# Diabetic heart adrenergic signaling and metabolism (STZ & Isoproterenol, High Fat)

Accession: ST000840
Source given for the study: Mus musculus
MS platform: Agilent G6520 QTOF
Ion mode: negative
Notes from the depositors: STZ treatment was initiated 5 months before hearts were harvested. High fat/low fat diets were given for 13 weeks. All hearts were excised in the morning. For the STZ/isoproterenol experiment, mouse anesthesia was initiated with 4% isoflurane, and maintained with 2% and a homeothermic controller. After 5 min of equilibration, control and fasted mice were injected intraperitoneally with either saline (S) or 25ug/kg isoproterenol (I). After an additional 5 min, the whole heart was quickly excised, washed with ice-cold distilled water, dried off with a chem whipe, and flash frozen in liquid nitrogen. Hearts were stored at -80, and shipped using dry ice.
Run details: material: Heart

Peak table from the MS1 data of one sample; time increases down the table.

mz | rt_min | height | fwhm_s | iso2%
299.821 | 18.29 | 7.1e2 | 68 | -
274.883 | 18.30 | 1.4e3 | 130 | -
416.272 | 18.30 | 1.2e3 | 38 | -
475.297 | 18.30 | 9.0e2 | 22 | -
636.360 | 18.30 | 7.4e2 | 27 | -
391.246 | 18.30 | 7.2e2 | 9 | -
216.917 | 18.30 | 7.1e2 | 25 | -
233.106 | 18.32 | 1.0e3 | 8 | -
256.963 | 18.32 | 7.2e2 | 13 | -
579.332 | 18.32 | 7.0e2 | 13 | -
211.932 | 18.34 | 7.1e2 | 24 | -
365.893 | 18.35 | 9.5e2 | 31 | -
365.232 | 18.35 | 9.1e2 | 16 | -
513.292 | 18.37 | 1.0e3 | 6 | -
311.906 | 18.37 | 9.7e2 | 23 | -
517.284 | 18.37 | 9.7e2 | 22 | -
261.126 | 18.37 | 7.9e2 | 22 | -
365.887 | 18.37 | 7.8e2 | 13 | -
671.343 | 18.37 | 6.8e2 | 6 | -
177.042 | 18.37 | 6.8e2 | 7 | -
272.885 | 18.39 | 1.5e3 | 49 | -
156.946 | 18.39 | 1.4e3 | 6 | -
219.089 | 18.39 | 9.2e2 | 8 | -
283.265 | 18.39 | 7.9e2 | 14 | -
637.347 | 18.39 | 7.4e2 | 7 | -
116.958 | 18.40 | 1.4e3 | 21 | -
155.948 | 18.40 | 1.3e3 | 113 | -
290.908 | 18.40 | 1.2e3 | 66 | -
347.213 | 18.40 | 7.8e2 | 17 | -
499.275 | 18.40 | 7.2e2 | 26 | -
276.051 | 18.40 | 7.0e2 | 17 | -
607.382 | 18.40 | 6.9e2 | 12 | -
396.868 | 18.42 | 1.0e3 | 43 | -
470.258 | 18.42 | 1.0e3 | 22 | -
472.250 | 18.42 | 7.1e2 | 18 | -
446.244 | 18.44 | 8.0e2 | 10 | -
1159.992 | 18.44 | 7.5e2 | 120 | -
176.047 | 18.45 | 1.4e3 | 55 | -
278.155 | 18.45 | 9.5e2 | 70 | -
176.897 | 18.45 | 7.7e2 | 8 | -
